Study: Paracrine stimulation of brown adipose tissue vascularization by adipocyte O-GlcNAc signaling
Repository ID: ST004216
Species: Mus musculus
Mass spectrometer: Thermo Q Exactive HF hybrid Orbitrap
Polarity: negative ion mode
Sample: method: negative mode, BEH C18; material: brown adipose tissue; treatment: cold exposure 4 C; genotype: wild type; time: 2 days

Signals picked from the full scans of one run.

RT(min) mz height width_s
10.15 130.051 2.9e4 174
10.15 409.278 2.8e4 11
10.15 645.187 2.8e4 2
10.15 152.986 2.4e4 6
10.15 77.793 2.3e4 6
10.15 159.103 2.3e4 14
10.15 105.019 2.2e4 9
10.15 159.066 2.0e4 15
10.15 283.137 1.9e4 5
10.15 768.548 1.9e4 7
10.15 321.210 1.9e4 6
10.15 84.801 1.8e4 6
10.15 128.010 1.8e4 9
10.15 215.165 1.7e4 12
10.15 155.002 1.7e4 7
10.15 181.992 1.5e4 6
10.15 285.207 1.5e4 5
10.15 213.964 1.4e4 3
10.15 201.077 1.3e4 14
10.15 208.145 1.3e4 11
10.16 190.109 1.8e5 7
10.16 75.009 1.2e5 20
10.16 186.114 9.3e4 29
10.16 459.293 8.2e4 6
10.16 204.124 6.6e4 10
10.16 381.260 4.9e4 8
10.16 661.542 4.4e4 3
10.16 220.987 4.4e4 6
10.16 635.527 4.1e4 4
10.16 131.035 3.4e4 33
10.16 341.270 3.1e4 4
10.16 119.035 2.8e4 22
10.16 337.205 2.5e4 6
10.16 127.015 2.1e4 14
10.16 144.924 2.0e4 20
10.16 353.200 1.9e4 6
10.17 180.973 2.6e5 9
10.17 351.290 9.4e4 4
10.17 179.056 3.0e4 173
10.17 583.471 2.4e4 4
10.17 128.960 2.0e4 13
10.17 317.951 1.8e4 4
10.17 254.917 1.6e4 9
10.17 193.035 1.5e4 12
10.17 200.989 1.3e4 9
10.18 774.547 6.4e4 9
10.18 492.309 5.6e4 3
10.18 592.865 3.7e4 6
10.18 183.010 3.0e4 4
10.18 508.304 2.9e4 3
10.18 278.184 2.6e4 14
10.18 327.290 2.1e4 3
10.18 186.929 2.0e4 9
10.18 313.275 2.0e4 6
10.18 242.943 1.9e4 10
10.18 340.210 1.8e4 4
10.18 183.033 1.7e4 6
10.18 283.191 1.5e4 8
10.18 141.019 1.4e4 14
10.18 736.525 1.4e4 2
10.18 264.934 1.4e4 6
10.18 810.528 1.3e4 8
10.19 585.510 1.8e5 2
10.19 766.542 1.3e5 7
10.19 611.527 1.2e5 2
10.19 174.956 9.9e4 15
10.19 693.550 9.4e4 3
10.19 256.228 8.7e4 4
10.19 459.195 8.5e4 4
10.19 666.537 8.4e4 3
10.19 355.158 5.8e4 4
10.19 349.242 5.7e4 2
10.19 743.544 5.2e4 6
10.19 527.181 4.8e4 4
10.19 533.454 4.3e4 2
10.19 511.472 3.7e4 3
10.19 966.569 3.6e4 15
10.19 379.279 2.7e4 5
10.19 442.166 2.5e4 3
10.19 369.213 2.5e4 2
10.19 771.521 2.3e4 7
10.19 595.170 2.3e4 2
10.19 385.191 2.0e4 2
10.19 144.046 1.8e4 12
10.19 433.259 1.6e4 5
10.19 267.143 1.6e4 4
10.19 135.031 1.5e4 10
10.19 309.153 1.5e4 6
10.20 316.948 2.4e5 7
10.20 301.238 2.4e5 3
10.20 384.935 8.7e4 6
10.20 552.366 5.4e4 3
10.20 416.203 5.2e4 2
10.20 229.144 4.8e4 20
10.20 452.922 4.8e4 4
10.20 585.358 4.3e4 2
10.20 97.012 4.3e4 12
10.20 299.149 3.4e4 6
10.20 361.236 3.1e4 2
10.20 539.351 2.5e4 2
